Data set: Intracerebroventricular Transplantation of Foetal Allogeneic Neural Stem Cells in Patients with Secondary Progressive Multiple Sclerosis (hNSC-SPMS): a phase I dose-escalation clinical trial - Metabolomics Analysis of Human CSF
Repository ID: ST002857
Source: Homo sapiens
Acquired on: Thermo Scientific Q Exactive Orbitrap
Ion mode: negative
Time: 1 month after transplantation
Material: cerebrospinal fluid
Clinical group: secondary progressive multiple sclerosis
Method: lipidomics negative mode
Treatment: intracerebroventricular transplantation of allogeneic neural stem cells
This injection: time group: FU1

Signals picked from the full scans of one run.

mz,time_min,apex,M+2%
139.075,1.41,1.2e4,-
157.122,1.41,7.4e4,-
497.167,1.41,2.6e4,-
226.144,1.41,2.4e4,-
224.128,1.41,2.2e4,-
270.215,1.41,2.1e4,-
168.002,1.41,1.7e4,-
182.118,1.41,9.0e3,-
163.087,1.42,7.2e4,-
184.097,1.42,3.4e4,-
214.144,1.42,2.2e4,-
172.993,1.42,1.5e4,-
181.098,1.43,8.3e4,-
160.892,1.43,4.3e4,-
154.097,1.43,2.3e4,-
153.102,1.44,7.1e4,-
151.005,1.44,6.5e4,-
195.113,1.44,6.5e4,-
243.035,1.44,6.2e4,-
384.950,1.44,3.4e4,-
373.063,1.44,3.4e4,-
168.019,1.44,2.3e4,-
261.042,1.45,1.0e5,-
221.048,1.45,8.4e4,-
459.203,1.45,7.4e4,-
301.085,1.45,4.8e4,-
398.944,1.45,4.0e4,-
269.013,1.45,3.5e4,-
499.090,1.45,3.2e4,-
260.141,1.45,3.1e4,-
383.950,1.45,3.0e4,-
261.136,1.45,3.0e4,-
167.090,1.45,2.9e4,-
156.066,1.45,2.6e4,-
192.981,1.45,2.4e4,-
150.055,1.45,1.9e4,-
335.574,1.45,9.2e4,-
206.996,1.45,8.0e4,-
242.038,1.45,6.7e4,-
400.945,1.45,4.9e4,-
222.316,1.45,4.2e4,-
152.071,1.45,3.5e4,-
205.098,1.45,3.1e4,-
188.010,1.45,2.5e4,-
168.066,1.45,2.5e4,-
177.066,1.45,2.4e4,-
267.172,1.45,2.3e4,-
131.060,1.45,2.0e4,-
127.050,1.45,1.7e4,-
262.156,1.46,4.1e4,-
188.129,1.46,2.8e4,-
173.071,1.46,2.6e4,-
403.053,1.46,2.5e4,-
381.951,1.46,2.1e4,-
399.945,1.46,2.1e4,-
422.854,1.46,1.9e4,-
151.060,1.46,1.5e4,-
141.053,1.46,1.2e4,-
238.671,1.46,1.2e5,-
223.676,1.46,6.0e4,-
323.048,1.46,4.7e4,-
221.129,1.46,4.6e4,-
307.035,1.46,4.3e4,-
224.670,1.46,3.9e4,-
430.690,1.46,2.5e4,-
132.044,1.46,2.4e4,-
179.101,1.46,1.5e4,-
137.071,1.47,8.3e4,-
397.945,1.47,4.0e4,-
223.123,1.47,4.0e4,-
139.050,1.47,2.1e4,-
238.990,1.48,2.7e4,-
240.871,1.48,2.4e4,-
158.081,1.48,2.0e4,-
143.045,1.48,7.5e4,-
344.039,1.48,2.1e4,-
171.077,1.48,1.4e4,-
186.113,1.49,2.1e4,-
382.950,1.49,1.8e4,-
145.076,1.49,1.7e4,-
187.087,1.49,1.5e4,-
157.051,1.49,1.1e4,-
143.990,1.49,1.1e4,-
238.677,1.50,7.3e4,-
183.077,1.50,2.3e4,-
238.871,1.50,2.1e4,-
142.019,1.50,2.1e4,-
178.087,1.50,1.7e4,-
308.162,1.50,1.7e4,-
524.136,1.50,1.6e4,-
144.102,1.50,1.6e4,-
163.060,1.50,1.6e4,-
162.019,1.50,1.5e4,-
134.046,1.50,1.5e4,-
498.093,1.50,1.4e4,-
187.133,1.50,1.2e4,-
236.992,1.50,8.3e4,-
343.037,1.50,7.2e4,-
198.113,1.50,4.0e4,-
220.109,1.50,3.0e4,-
222.316,1.50,2.8e4,-
239.159,1.50,2.3e4,-
270.146,1.50,2.1e4,-
265.156,1.50,2.1e4,-
180.113,1.50,1.6e4,-
140.082,1.50,1.2e4,-
138.055,1.51,3.3e4,-
329.022,1.51,2.6e4,-
184.010,1.51,1.8e4,-
166.061,1.51,1.6e4,-
134.035,1.51,1.3e4,-
217.109,1.52,3.1e4,-
365.032,1.52,2.5e4,-
241.156,1.52,2.2e4,-
183.102,1.52,1.9e4,-
264.952,1.52,1.7e4,-
189.103,1.52,1.6e4,-
236.104,1.52,1.6e4,-
151.060,1.52,1.6e4,-
137.071,1.53,8.8e4,-
150.066,1.53,8.0e4,-
154.050,1.53,1.6e4,-
168.002,1.53,1.5e4,-
186.113,1.53,2.5e4,-
211.133,1.53,2.3e4,-
174.001,1.53,1.7e4,-
276.172,1.53,1.3e4,-
182.118,1.53,1.3e4,-
175.133,1.53,8.8e3,-
269.013,1.54,3.2e4,-
204.903,1.54,1.4e4,-
126.055,1.54,1.2e4,-
160.097,1.54,1.2e4,-
247.145,1.54,1.0e4,-
189.007,1.54,3.2e4,-
194.082,1.54,1.4e4,-
159.055,1.54,1.2e4,-
240.136,1.55,1.4e4,-
284.991,1.55,1.3e4,-
287.152,1.55,1.3e4,-
238.892,1.55,1.3e4,-
129.054,1.55,1.2e4,-
200.082,1.55,1.1e4,-
179.118,1.55,1.0e4,-
277.156,1.56,1.3e4,-
142.086,1.56,1.1e4,-
182.101,1.56,1.0e4,-
185.129,1.56,8.0e3,-
360.047,1.56,2.4e4,-
229.109,1.56,1.7e4,-
303.003,1.56,1.2e4,-
239.159,1.56,7.2e3,-
361.045,1.57,1.9e4,-
254.151,1.57,1.1e4,-
226.108,1.57,1.0e4,-
351.035,1.57,9.8e3,-
154.106,1.57,9.1e3,-
138.074,1.57,7.9e3,-
158.035,1.57,7.5e3,-
227.004,1.58,4.1e4,-
182.093,1.58,1.8e4,-
199.108,1.58,1.6e4,-
189.077,1.58,1.5e4,-
228.966,1.58,1.4e4,-
179.071,1.58,1.3e4,-
159.067,1.58,9.6e3,-
203.059,1.58,8.2e3,-
231.143,1.59,1.1e4,-
302.023,1.59,1.1e4,-
237.136,1.59,9.5e3,-
253.120,1.59,7.8e3,-
226.007,1.59,4.7e4,-
202.144,1.59,9.6e3,-
299.150,1.59,9.3e3,-
146.024,1.59,8.0e3,-
427.050,1.60,1.2e4,-
234.872,1.60,1.1e4,-
285.027,1.60,1.0e4,-
256.866,1.60,9.3e3,-
186.157,1.60,8.6e3,-
162.019,1.60,8.3e3,-
152.967,1.61,9.4e3,-
264.182,1.61,9.3e3,-
524.135,1.61,8.7e3,-
237.871,1.62,1.3e4,-
201.904,1.62,1.0e4,-
466.112,1.62,9.8e3,-
231.090,1.62,8.3e3,-
142.050,1.62,7.9e3,-
160.935,1.62,1.4e4,-
176.980,1.62,1.1e4,-
259.120,1.63,1.4e4,-
212.104,1.64,2.3e4,-
146.081,1.64,8.9e3,-
211.170,1.64,6.8e3,-
345.069,1.65,1.3e4,-
524.112,1.65,7.7e3,-
237.136,1.66,1.2e4,-
231.114,1.66,9.5e3,-
383.069,1.67,1.1e4,-
